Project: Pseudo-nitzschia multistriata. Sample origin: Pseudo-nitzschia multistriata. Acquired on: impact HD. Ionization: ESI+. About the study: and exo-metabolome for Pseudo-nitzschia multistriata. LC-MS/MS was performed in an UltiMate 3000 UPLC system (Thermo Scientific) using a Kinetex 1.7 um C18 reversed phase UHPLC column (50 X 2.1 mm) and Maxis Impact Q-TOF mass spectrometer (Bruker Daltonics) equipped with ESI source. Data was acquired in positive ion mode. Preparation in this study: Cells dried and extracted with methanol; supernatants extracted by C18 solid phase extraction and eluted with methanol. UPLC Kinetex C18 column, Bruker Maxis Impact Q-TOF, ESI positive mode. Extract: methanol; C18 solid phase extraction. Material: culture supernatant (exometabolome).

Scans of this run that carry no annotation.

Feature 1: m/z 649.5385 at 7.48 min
123.0056|15
181.0566|14
197.0556|36
309.1537|17
323.1262|15
329.1416|21
365.1768|15
646.4910|16
647.4301|16
649.5367|999

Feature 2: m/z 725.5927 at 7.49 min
495.2600|39
496.2663|15
551.3267|33
607.3915|35
608.3933|16
663.4531|17
685.4384|280
686.4414|125
687.4432|23
725.5930|999

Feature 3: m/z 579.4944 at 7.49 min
577.3923|7
579.4944|999

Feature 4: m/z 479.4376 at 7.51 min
123.0057|58
197.0516|48
237.0872|67
277.1211|40
293.1167|53
307.0932|55
309.1132|48
477.2235|75
477.3111|48
479.4398|999

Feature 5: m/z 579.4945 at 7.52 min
577.3942|6
579.4951|999

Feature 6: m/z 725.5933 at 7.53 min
495.2609|43
496.2678|21
551.3268|45
607.3918|44
608.3940|20
663.4550|27
685.4369|327
686.4388|121
687.4412|23
725.5927|999

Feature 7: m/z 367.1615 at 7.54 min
123.0044|616
179.0426|999
195.0757|613
199.9412|427
209.0532|747
237.0860|780
238.0890|536
307.1394|467
309.1539|456
365.1801|492

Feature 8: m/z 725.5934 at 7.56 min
495.2643|53
496.2617|21
551.3248|71
607.3890|52
608.3949|26
663.4554|20
685.4386|493
686.4398|208
687.4423|46
725.5921|999

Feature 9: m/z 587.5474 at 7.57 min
123.0041|26
137.0230|15
197.0537|26
209.0532|15
237.0881|22
279.1042|19
325.1529|16
341.1408|14
349.1890|15
587.5483|999

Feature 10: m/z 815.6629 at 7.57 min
123.0054|18
181.0569|17
205.0601|11
223.0711|19
251.1113|12
295.1492|11
353.1458|10
812.6044|9
813.6374|16
815.6610|999

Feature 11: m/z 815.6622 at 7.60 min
123.0062|18
137.0233|16
152.0367|14
197.0553|13
253.0731|9
295.1305|8
329.1466|8
441.2057|9
813.6697|11
815.6624|999

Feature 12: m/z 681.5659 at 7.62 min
123.0042|14
237.0861|8
255.1001|9
439.1958|8
495.2610|34
496.2676|9
551.3240|25
607.3889|18
608.4070|8
681.5661|999

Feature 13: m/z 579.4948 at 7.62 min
123.0035|28
197.0527|25
211.0716|20
221.0944|19
293.1191|27
352.1614|23
541.4500|20
576.4138|21
576.4568|19
579.4952|999

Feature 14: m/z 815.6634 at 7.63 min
197.0506|9
209.0562|11
235.1076|13
295.1300|8
337.1535|8
387.1901|10
403.1813|8
439.2252|9
813.4952|11
815.6630|999

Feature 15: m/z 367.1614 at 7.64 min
123.0042|412
124.9825|372
137.0219|321
179.0395|388
181.0543|481
209.0529|999
235.0703|396
237.0906|935
365.1435|388
367.1610|720

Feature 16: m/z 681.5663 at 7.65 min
123.0049|5
284.2491|8
439.1914|6
495.2662|12
496.2659|6
551.3270|10
607.3889|9
681.5664|999

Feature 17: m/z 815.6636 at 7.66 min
123.0047|11
197.0502|10
255.1002|12
263.1053|9
309.1527|8
401.1568|9
455.2127|8
813.4299|9
813.4796|11
815.6624|999

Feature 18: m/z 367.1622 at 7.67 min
123.0058|799
179.0392|623
209.0538|658
223.0705|617
237.0860|780
295.1321|476
307.1375|708
365.1518|401
365.1835|999
367.1603|595

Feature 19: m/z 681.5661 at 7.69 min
284.2528|7
495.2619|14
551.3267|13
607.3905|9
681.5651|999

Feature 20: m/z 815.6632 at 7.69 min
123.0066|12
153.1081|20
237.0849|15
271.0956|12
311.1284|21
325.1450|12
419.1800|11
459.2038|12
533.3935|11
815.6630|999

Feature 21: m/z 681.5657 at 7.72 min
223.0722|6
283.2447|6
284.2464|6
495.2615|26
496.2670|6
551.3264|17
607.3874|19
608.3920|8
664.4590|5
681.5652|999

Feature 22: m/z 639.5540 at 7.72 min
123.0038|9
137.0208|8
223.0738|10
237.0889|13
335.1698|9
341.1469|8
636.4227|57
637.4287|41
637.5391|158
639.5529|999

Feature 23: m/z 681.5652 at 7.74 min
197.0533|9
211.0689|10
237.0860|11
283.0961|8
351.1651|9
495.2592|18
496.2618|10
551.3259|21
607.3989|12
681.5651|999

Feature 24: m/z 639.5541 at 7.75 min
123.0062|16
181.0542|8
193.0599|8
237.0910|7
267.0997|8
295.1376|12
636.4240|82
637.4274|44
637.5391|335
639.5535|999

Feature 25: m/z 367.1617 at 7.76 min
123.0060|463
179.0401|556
183.0382|519
193.0584|374
209.0521|827
237.0855|704
284.2730|769
365.1313|350
365.1895|673
367.1612|999

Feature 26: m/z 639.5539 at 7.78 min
209.0550|20
295.1364|17
323.1311|19
636.4240|122
637.4290|80
637.5385|790
639.5528|999

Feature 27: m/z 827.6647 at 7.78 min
123.0057|15
165.0847|55
166.0676|54
197.0492|20
251.1053|15
283.2487|35
284.2527|52
297.1120|17
825.4587|27
827.6631|999

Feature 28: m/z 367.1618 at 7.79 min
137.0216|394
179.0376|290
181.0553|283
193.0595|426
195.0385|278
209.0543|850
237.0881|999
293.1198|327
309.1576|283
365.1818|697

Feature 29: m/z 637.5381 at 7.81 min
133.0535|6
209.0511|7
239.1268|11
271.1020|5
329.1433|8
438.2196|8
637.5380|999

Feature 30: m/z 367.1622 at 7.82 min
165.0216|444
179.0393|431
179.0784|401
181.0562|411
209.0532|630
237.0902|999
265.1166|411
284.2784|369
307.1410|516
367.1641|493

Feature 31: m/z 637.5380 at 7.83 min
636.4253|23
637.4307|16
637.5385|999

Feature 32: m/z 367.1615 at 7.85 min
121.0236|252
137.0210|288
179.0367|381
183.0355|320
209.0542|561
235.1070|295
237.0885|999
307.1334|275
365.1458|241
365.1765|320

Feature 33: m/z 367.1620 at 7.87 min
121.0212|257
123.0041|536
137.0244|298
181.0539|252
193.0544|411
223.0723|219
237.0880|999
307.1359|214
365.1379|300
365.1819|495

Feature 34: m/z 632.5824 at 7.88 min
123.0055|37
133.0493|24
181.0555|23
197.0477|20
283.2454|999
284.2496|210
329.1429|29

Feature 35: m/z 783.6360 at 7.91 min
118.0840|14
122.0592|188
123.0628|25
124.0496|28
137.0235|13
283.2474|17
284.2480|14
555.2139|13
781.4380|13
783.6367|999

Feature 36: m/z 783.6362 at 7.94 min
118.0854|23
122.0590|151
123.0624|22
124.0499|23
283.2465|19
284.2469|18
495.2652|13
555.2224|39
781.4148|12
783.6365|999

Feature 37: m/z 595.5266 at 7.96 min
122.0580|12
124.0499|14
137.0217|10
179.0393|9
193.0581|11
197.0534|10
237.0900|13
593.3658|10
593.5112|108
595.5259|999

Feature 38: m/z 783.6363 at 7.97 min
118.0844|28
122.0586|213
123.0046|13
123.0589|29
124.0508|31
283.2496|24
551.3287|28
555.2200|47
556.2236|13
783.6349|999

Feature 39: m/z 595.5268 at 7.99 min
122.0595|20
123.0050|8
181.0560|11
193.0590|9
195.0701|9
399.2999|7
413.3111|11
593.3654|7
593.5107|175
595.5267|999

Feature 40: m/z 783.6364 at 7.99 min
118.0851|43
122.0587|326
123.0628|28
124.0501|48
495.2587|16
551.3213|20
555.2210|61
556.2156|25
781.4160|19
783.6366|999

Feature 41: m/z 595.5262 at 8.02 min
122.0588|24
123.0038|16
124.0504|18
181.0563|15
193.0589|10
293.1541|9
323.1343|11
593.3237|10
593.5117|276
595.5259|999

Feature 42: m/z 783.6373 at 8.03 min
122.0588|523
124.0504|70
197.0519|33
273.1586|37
551.3372|35
555.2169|116
556.2298|34
607.3888|50
781.4177|42
783.6366|999

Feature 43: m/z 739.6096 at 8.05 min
123.0043|11
283.2459|13
284.2479|15
500.3878|24
501.3953|13
551.3188|12
736.6127|69
737.3940|13
737.6138|50
739.6089|999

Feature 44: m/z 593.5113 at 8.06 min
122.0591|15
123.0051|10
133.0484|6
137.0219|6
195.0995|23
196.1005|6
197.0502|8
209.0499|9
255.1008|6
593.5096|999

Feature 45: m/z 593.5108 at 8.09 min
593.5109|999

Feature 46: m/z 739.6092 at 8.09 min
123.0049|11
209.0528|8
236.1264|7
283.2452|9
474.3748|6
500.3856|8
551.3207|6
736.6155|36
737.6154|26
739.6096|999

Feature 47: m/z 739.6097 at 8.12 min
123.0037|7
236.1236|9
283.2496|7
284.2501|11
474.3716|7
500.3879|14
736.6138|53
737.3857|8
737.6208|37
739.6091|999

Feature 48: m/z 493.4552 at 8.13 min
123.0054|49
193.0597|44
197.0529|45
319.1683|32
321.2298|32
363.1670|32
431.3159|31
435.2242|60
491.2458|37
493.4547|999

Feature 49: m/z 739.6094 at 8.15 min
123.0050|13
137.0228|14
237.0915|9
473.3588|11
500.3869|20
551.3289|10
736.6130|68
737.3983|10
737.6161|37
739.6090|999

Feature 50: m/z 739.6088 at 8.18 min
123.0022|11
439.1881|10
474.3673|16
500.3873|18
551.3318|11
736.6145|67
737.4055|19
737.5031|14
737.6135|52
739.6088|999

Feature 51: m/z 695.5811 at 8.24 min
137.0221|12
237.0889|15
271.0945|14
351.1676|10
353.1512|10
357.1468|11
693.3718|18
693.4716|11
693.5690|12
695.5814|999

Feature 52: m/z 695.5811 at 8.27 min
123.0041|7
209.0548|7
211.0677|7
235.1057|5
693.3667|5
693.4748|9
695.5815|999

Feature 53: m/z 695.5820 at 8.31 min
123.0037|11
339.1248|6
693.3759|5
695.5815|999

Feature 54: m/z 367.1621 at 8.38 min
123.0040|930
123.0410|467
179.0378|980
209.0561|907
223.0712|578
237.0885|999
295.1390|605
307.1364|612
309.1533|383
365.1808|566

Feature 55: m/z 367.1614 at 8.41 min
123.0041|536
179.0401|532
209.0574|948
223.0671|561
237.0883|653
249.0934|470
281.1184|456
284.2781|635
307.1342|722
365.1769|999

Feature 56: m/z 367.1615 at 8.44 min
123.0051|981
180.0442|376
181.0553|379
209.0519|701
237.0855|999
251.0983|418
284.2785|574
307.1340|400
365.1487|397
367.1653|584

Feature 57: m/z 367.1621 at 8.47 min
179.0390|534
179.0762|486
181.0534|420
191.0411|482
193.0566|427
195.0701|644
209.0529|655
237.0864|999
284.2750|740
365.1584|489

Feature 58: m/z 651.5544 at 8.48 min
133.0499|7
195.0715|7
197.0530|7
223.0710|6
237.0851|12
323.1276|7
438.2191|8
649.3462|13
649.4413|6
651.5540|999

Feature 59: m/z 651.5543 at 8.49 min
123.0036|5
137.0240|5
197.0542|5
237.0870|6
323.1308|6
649.4484|6
651.5540|999

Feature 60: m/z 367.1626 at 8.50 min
123.0054|404
153.0246|256
179.0399|260
181.0545|243
193.0626|417
209.0512|548
237.0891|999
251.1065|324
284.2749|419
365.1588|311

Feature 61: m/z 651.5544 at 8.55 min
650.4429|24
651.4460|12
651.5542|999

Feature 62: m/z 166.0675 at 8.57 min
83.0155|155
107.0210|67
120.0388|53
124.0506|999
148.0533|224
153.0346|53

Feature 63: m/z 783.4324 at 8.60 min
122.0590|559
123.0605|48
124.0503|48
237.0895|27
555.2163|243
556.2203|114
607.3817|30
663.4567|40
781.4235|58
783.4338|999

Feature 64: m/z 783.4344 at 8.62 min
118.0873|34
122.0593|451
123.0622|38
124.0488|32
555.2184|275
556.2211|73
557.2255|31
561.4485|31
781.4352|40
783.4334|999

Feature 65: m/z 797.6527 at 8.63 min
132.1028|102
133.1052|27
136.0773|30
138.0577|16
211.0662|22
237.0854|25
713.3942|57
714.3949|32
795.5662|23
797.6521|999

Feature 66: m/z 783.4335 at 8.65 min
118.0851|109
122.0592|642
123.0620|62
124.0499|97
270.9699|41
555.2192|300
556.2214|52
557.2223|32
781.4290|37
783.4353|999

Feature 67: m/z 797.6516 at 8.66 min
132.1033|130
133.1053|43
136.0771|18
179.0750|18
194.9784|43
307.1332|18
467.2195|17
713.3854|89
714.3994|24
797.6523|999

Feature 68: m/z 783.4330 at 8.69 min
118.0853|172
122.0587|560
123.0625|45
124.0499|92
555.2174|328
556.2191|109
557.2219|46
565.1251|87
781.4264|42
783.4322|999

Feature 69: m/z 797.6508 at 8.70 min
102.0848|21
132.1027|372
309.1581|23
551.1006|31
565.1262|189
566.1270|83
713.3891|61
741.4094|26
794.4436|22
797.6500|999

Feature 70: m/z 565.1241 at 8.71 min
258.9798|7
318.9050|6
422.9435|6
436.9619|86
437.9686|32
438.9661|12
450.9775|7
469.9601|7
563.1088|26
565.1237|999

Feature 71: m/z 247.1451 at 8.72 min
107.0204|83
124.0491|999
148.0544|188
149.0566|50
162.9673|38
165.0853|132
189.0844|36

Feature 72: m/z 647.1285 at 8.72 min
563.1070|24
565.1234|999
566.1279|276
567.1219|102
579.1439|21

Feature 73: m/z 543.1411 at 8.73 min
123.0039|57
162.9656|45
173.0537|37
186.9705|62
195.0758|42
198.9472|70
295.1302|45
374.9471|48
540.9359|36
543.1396|999

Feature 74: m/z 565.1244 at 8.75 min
104.9520|93
166.9750|14
172.9496|52
186.9672|148
254.9615|58
268.9782|62
436.9619|87
437.9713|37
563.1068|31
565.1247|999

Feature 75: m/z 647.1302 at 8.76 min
104.9514|127
172.9506|97
186.9683|360
240.9468|56
254.9622|259
268.9790|383
565.1246|999
566.1255|242
567.1213|113
579.1446|35

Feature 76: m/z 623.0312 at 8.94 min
331.9390|92
393.9597|136
415.9664|117
455.9799|112
475.9865|181
477.9840|225
540.0048|765
541.0057|125
558.0123|268
623.0302|999

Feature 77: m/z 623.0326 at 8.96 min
393.9628|165
413.9659|82
415.9622|85
455.9822|124
475.9917|171
477.9853|315
540.0039|740
541.0037|93
558.0149|231
623.0312|999

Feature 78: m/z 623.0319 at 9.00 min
393.9603|169
413.9671|106
415.9649|109
455.9821|126
475.9897|131
477.9834|316
540.0033|723
541.0065|134
558.0132|213
623.0322|999

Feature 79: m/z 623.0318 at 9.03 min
331.9397|98
393.9612|216
415.9632|132
455.9810|170
475.9881|193
477.9845|337
540.0034|946
541.0051|108
558.0142|306
623.0324|999

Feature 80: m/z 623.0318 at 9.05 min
331.9395|104
393.9608|215
413.9673|112
415.9632|149
455.9809|172
475.9888|207
477.9846|366
540.0035|881
558.0138|303
623.0317|999

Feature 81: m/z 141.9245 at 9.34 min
67.8864|61
72.8903|138
96.9660|128
108.9188|55
111.9829|364
112.9906|999
121.9266|49
126.0000|284
131.9386|102
138.9854|57

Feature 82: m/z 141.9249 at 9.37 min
67.8851|45
72.8898|71
80.0052|56
90.9042|75
96.9645|73
101.9093|47
111.9826|313
112.9908|999
125.9997|333
134.9626|56

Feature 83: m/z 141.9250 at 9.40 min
60.9369|52
90.9050|95
96.9669|87
98.9851|52
111.9832|313
112.9907|999
120.9685|48
126.0004|374
126.9326|51
138.9833|165

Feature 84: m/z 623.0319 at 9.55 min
393.9608|203
413.9678|119
415.9646|126
455.9804|153
475.9880|195
477.9837|328
540.0031|905
541.0063|108
558.0142|286
623.0322|999

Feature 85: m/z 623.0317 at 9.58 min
393.9607|178
413.9677|131
415.9632|121
455.9802|156
475.9874|180
477.9836|355
540.0027|861
541.0067|115
558.0135|283
623.0319|999

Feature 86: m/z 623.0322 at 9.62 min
393.9597|167
413.9682|125
415.9639|115
455.9814|146
475.9880|205
477.9829|348
540.0035|934
541.0052|91
558.0146|304
623.0324|999

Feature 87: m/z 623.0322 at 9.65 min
393.9601|178
413.9678|137
415.9632|105
455.9805|150
475.9886|202
477.9832|330
540.0031|921
541.0056|109
558.0140|305
623.0320|999

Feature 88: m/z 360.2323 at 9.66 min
87.9776|465
119.0474|84
150.9411|81
207.9950|74
212.9596|120
243.0576|102
247.0081|76
296.8442|79
316.9168|212
360.2341|999

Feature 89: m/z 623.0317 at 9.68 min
393.9602|204
413.9685|109
415.9645|121
455.9811|150
475.9881|195
477.9834|332
540.0033|866
541.0049|105
558.0143|311
623.0322|999

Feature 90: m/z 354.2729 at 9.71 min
86.9990|110
87.9749|80
101.0553|107
103.0344|999
104.0377|75
156.9610|71
163.1032|125
202.9744|93
270.0334|87
290.9092|81

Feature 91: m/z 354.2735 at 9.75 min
86.9995|219
87.9779|124
89.0139|63
95.0434|58
101.0560|149
103.0340|999
119.0308|74
163.1028|114
172.9607|54
238.8938|61
